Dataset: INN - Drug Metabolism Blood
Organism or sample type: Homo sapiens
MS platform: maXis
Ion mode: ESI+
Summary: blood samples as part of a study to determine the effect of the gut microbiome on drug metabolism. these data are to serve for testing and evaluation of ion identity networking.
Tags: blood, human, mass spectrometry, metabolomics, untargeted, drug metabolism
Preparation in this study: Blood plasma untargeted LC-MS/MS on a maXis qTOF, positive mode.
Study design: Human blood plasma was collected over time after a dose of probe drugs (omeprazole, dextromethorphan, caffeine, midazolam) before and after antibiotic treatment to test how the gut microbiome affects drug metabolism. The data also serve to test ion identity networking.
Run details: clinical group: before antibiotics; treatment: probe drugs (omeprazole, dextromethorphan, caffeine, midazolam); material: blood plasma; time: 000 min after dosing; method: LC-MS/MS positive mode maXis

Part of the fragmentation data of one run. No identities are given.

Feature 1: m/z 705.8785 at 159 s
m/z = 644.011, 645.022, 704.374, 455.750, 692.852, 686.142, 587.672, 184.980, 367.229, 382.202, 685.878, 496.255, 467.968, 519.790, 420.233, 645.299, 652.105, 83.026
Abundance = 100, 13, 11, 8, 7, 7, 6, 5, 5, 5, 5, 5, 5, 5, 5, 5, 4, 4

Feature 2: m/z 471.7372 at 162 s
m/z = 86.098, 132.102, 245.186, 324.143, 397.197, 306.117, 296.148, 175.055, 453.342, 368.912, 453.308, 462.724, 234.120, 304.013, 336.143, 350.853, 397.693, 212.872
Abundance = 100, 60, 28, 22, 19, 18, 17, 17, 16, 15, 13, 12, 11, 11, 11, 11, 11, 10

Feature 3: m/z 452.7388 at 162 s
m/z = 321.672, 435.335, 263.139, 264.151, 194.111, 130.938, 367.133, 135.003, 182.153, 328.172, 370.199, 265.142, 349.933, 368.733, 209.173, 217.147, 158.098, 333.047
Abundance = 100, 89, 63, 54, 37, 35, 33, 33, 31, 31, 31, 29, 29, 29, 28, 28, 27, 27

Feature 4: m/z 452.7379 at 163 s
m/z = 263.140, 435.329, 126.055, 436.336, 117.989, 231.089, 317.235, 349.877, 157.100, 176.109, 277.038, 195.116, 208.895, 210.149, 265.189, 408.238, 218.007, 264.140
Abundance = 100, 51, 31, 24, 22, 21, 21, 20, 20, 20, 20, 18, 18, 16, 16, 16, 15, 15

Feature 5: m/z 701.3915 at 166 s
m/z = 644.018, 645.013, 701.385, 566.811, 336.801, 356.195, 544.679, 610.010, 621.331, 598.617, 640.498, 124.038, 427.322, 591.332, 686.356, 379.910, 598.914, 424.743
Abundance = 100, 24, 21, 16, 12, 12, 12, 12, 12, 11, 11, 11, 11, 11, 11, 10, 10, 9

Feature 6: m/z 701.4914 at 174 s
m/z = 644.010, 701.488, 342.934, 301.097, 645.016, 233.117, 530.832, 642.011, 560.924, 698.266, 206.089, 338.841, 135.003, 541.960, 409.117, 480.856, 699.250, 566.824
Abundance = 100, 60, 12, 11, 11, 10, 9, 9, 9, 9, 8, 8, 8, 7, 6, 6, 6, 6

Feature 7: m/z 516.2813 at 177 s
m/z = 343.190, 199.029, 413.901, 298.672, 516.286, 286.945, 280.928, 183.116, 310.149, 339.063, 344.199, 438.886, 478.207, 428.992, 237.122, 335.001, 433.194, 396.992
Abundance = 100, 40, 36, 30, 29, 28, 22, 22, 20, 20, 20, 20, 18, 18, 16, 16, 16, 16

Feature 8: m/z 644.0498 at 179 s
m/z = 418.498, 421.986, 447.175, 401.862, 537.470, 381.330, 489.741, 355.975, 545.110, 520.946, 597.023, 397.235, 622.049, 641.854, 416.836, 562.952, 337.119, 456.913
Abundance = 100, 87, 81, 79, 79, 72, 70, 68, 64, 62, 60, 57, 57, 57, 55, 55, 53, 47

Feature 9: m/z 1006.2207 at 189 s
m/z = 644.013, 910.219, 499.872, 204.089, 767.833, 647.097, 886.481, 645.015, 342.187, 348.152, 871.825, 594.990, 689.885, 693.055, 743.735, 950.660, 975.066, 764.746
Abundance = 100, 24, 15, 14, 13, 13, 12, 11, 11, 11, 10, 10, 10, 10, 10, 10, 9, 8

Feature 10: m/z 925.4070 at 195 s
m/z = 120.080, 588.303, 159.090, 755.370, 687.355, 918.936, 793.760, 918.337, 911.514, 735.559, 129.102, 130.065, 230.146, 841.423, 660.324, 895.381, 370.133, 917.060
Abundance = 100, 42, 40, 38, 37, 34, 32, 31, 29, 28, 26, 26, 24, 23, 23, 23, 22, 22

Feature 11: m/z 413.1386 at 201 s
m/z = 142.937, 413.140, 324.082, 367.190, 186.135, 252.967, 269.073, 304.198, 385.207, 388.051, 260.083, 249.125, 352.187, 393.099, 268.080, 351.156, 144.932
Abundance = 100, 15, 10, 10, 9, 8, 8, 8, 8, 8, 7, 7, 7, 7, 7, 7, 5

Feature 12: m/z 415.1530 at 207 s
m/z = 142.939, 415.151, 354.179, 340.275, 113.094, 195.002, 345.198, 349.054, 372.197, 160.954, 174.877, 257.211, 165.038, 194.162, 379.301, 330.969, 355.766, 144.933
Abundance = 100, 60, 13, 10, 9, 9, 9, 9, 9, 8, 8, 7, 7, 6, 6, 5, 5, 4

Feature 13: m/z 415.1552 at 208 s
m/z = 142.939, 415.149, 246.994, 307.132, 356.072, 298.223, 158.096, 274.222, 413.320, 299.133, 382.313, 256.203, 372.186, 377.069, 399.230, 335.061, 262.926, 399.318
Abundance = 100, 46, 17, 17, 14, 13, 10, 10, 10, 10, 10, 9, 9, 8, 8, 8, 7, 6

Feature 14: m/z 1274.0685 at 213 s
m/z = 358.174, 366.143, 1246.472, 1059.862, 1200.640, 1234.193, 1078.318, 204.089, 607.317, 1270.926, 230.116, 1272.552, 175.116, 589.237, 186.084, 463.163, 1267.750, 1249.703
Abundance = 100, 90, 82, 72, 70, 70, 68, 66, 64, 60, 55, 54, 51, 51, 50, 50, 50, 48

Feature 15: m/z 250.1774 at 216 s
m/z = 250.177, 233.107, 169.021, 141.046, 190.847
Abundance = 100, 5, 5, 4, 3

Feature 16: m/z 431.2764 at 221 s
m/z = 431.275, 429.266, 241.001, 264.873, 290.903, 343.881, 212.927, 373.243, 316.941, 265.205, 283.119, 386.954, 90.976, 146.055, 291.105, 429.144, 259.130, 299.212
Abundance = 100, 14, 11, 10, 10, 10, 9, 9, 9, 8, 8, 8, 7, 7, 7, 6, 6, 5

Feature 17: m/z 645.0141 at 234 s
m/z = 645.022, 117.097, 131.001, 522.953, 597.291, 398.148, 289.103, 204.878, 387.023, 395.947, 471.298, 83.022, 493.831, 516.809, 536.961, 431.078, 477.963, 434.821
Abundance = 100, 51, 40, 39, 38, 36, 35, 29, 29, 29, 29, 28, 28, 27, 26, 24, 24, 23

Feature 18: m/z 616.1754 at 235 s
m/z = 616.181, 614.181, 247.936, 212.132, 455.990, 393.973, 540.006, 248.918, 515.025, 229.920, 526.965, 164.919, 167.945, 267.945, 300.136, 335.104, 337.102, 362.945
Abundance = 100, 36, 32, 28, 24, 22, 21, 19, 18, 17, 17, 17, 16, 15, 15, 15, 15, 15

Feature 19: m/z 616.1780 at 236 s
m/z = 616.178, 540.005, 414.859, 290.929, 557.305, 245.942, 254.923, 522.700, 508.973, 439.068, 602.283, 592.985, 342.885, 239.114, 533.718, 331.944, 411.975, 432.770
Abundance = 100, 35, 27, 22, 20, 19, 19, 18, 18, 17, 17, 15, 15, 14, 14, 14, 14, 14

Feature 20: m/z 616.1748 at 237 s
m/z = 616.178, 614.188, 540.009, 557.162, 498.148, 558.025, 573.041, 228.052, 475.989, 477.987, 558.154, 574.140, 393.960, 576.177, 134.992, 290.927, 331.962, 483.112
Abundance = 100, 16, 13, 12, 11, 10, 9, 8, 8, 8, 8, 8, 7, 7, 7, 7, 6, 6

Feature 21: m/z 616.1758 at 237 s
m/z = 616.177, 614.189, 540.001, 557.163, 289.943, 168.973, 393.972, 308.998, 490.842, 413.973, 187.948, 545.012, 591.060, 312.965, 352.932, 490.907, 216.927, 275.165
Abundance = 100, 22, 16, 14, 12, 11, 11, 11, 11, 10, 9, 9, 9, 9, 8, 8, 8, 8

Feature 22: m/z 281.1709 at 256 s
m/z = 223.134, 239.054, 260.123, 95.086, 265.146, 206.154, 167.070, 215.992, 198.133
Abundance = 100, 18, 14, 13, 11, 10, 9, 8, 6

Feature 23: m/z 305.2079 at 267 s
m/z = 305.210, 240.925, 263.151, 220.971
Abundance = 100, 6, 6, 6

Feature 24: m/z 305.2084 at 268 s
m/z = 305.208, 253.193, 289.228, 298.906, 218.947, 132.015, 167.000, 212.228, 240.909, 166.052, 184.907
Abundance = 100, 10, 8, 6, 6, 6, 5, 4, 4, 3, 3

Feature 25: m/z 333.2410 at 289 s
m/z = 333.239, 309.913, 253.215, 125.096, 90.977, 254.895, 331.247
Abundance = 100, 10, 9, 6, 6, 5, 5

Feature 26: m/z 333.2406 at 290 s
m/z = 333.238, 331.149, 113.062, 241.275, 331.293, 80.946
Abundance = 100, 8, 6, 5, 4, 3

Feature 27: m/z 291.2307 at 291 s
m/z = 291.229, 230.817, 256.908, 259.168, 245.119, 251.199, 233.003
Abundance = 100, 10, 8, 7, 7, 5, 4

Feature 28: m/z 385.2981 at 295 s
m/z = 230.941, 326.738, 348.258, 121.100, 327.267, 228.141, 145.105, 253.136, 343.237, 247.899, 336.989, 367.266, 257.177
Abundance = 100, 100, 95, 93, 91, 81, 72, 65, 65, 53, 53, 51, 47

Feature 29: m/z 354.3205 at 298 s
m/z = 331.301, 354.320, 313.291, 147.089, 76.027, 332.314, 230.920, 333.264, 352.228, 131.084, 295.290, 132.090, 159.120, 117.073, 319.266, 178.945, 97.101, 117.151
Abundance = 100, 25, 25, 11, 11, 10, 10, 10, 10, 10, 9, 9, 9, 8, 8, 8, 7, 7

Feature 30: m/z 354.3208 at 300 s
m/z = 331.301, 332.304, 129.074, 313.288, 113.083, 117.073, 77.006, 333.296, 139.154, 80.947, 273.259, 313.347, 338.340, 93.038, 239.097, 97.101, 313.204, 324.322
Abundance = 100, 24, 22, 21, 11, 11, 11, 10, 8, 7, 7, 7, 7, 7, 7, 6, 6, 6
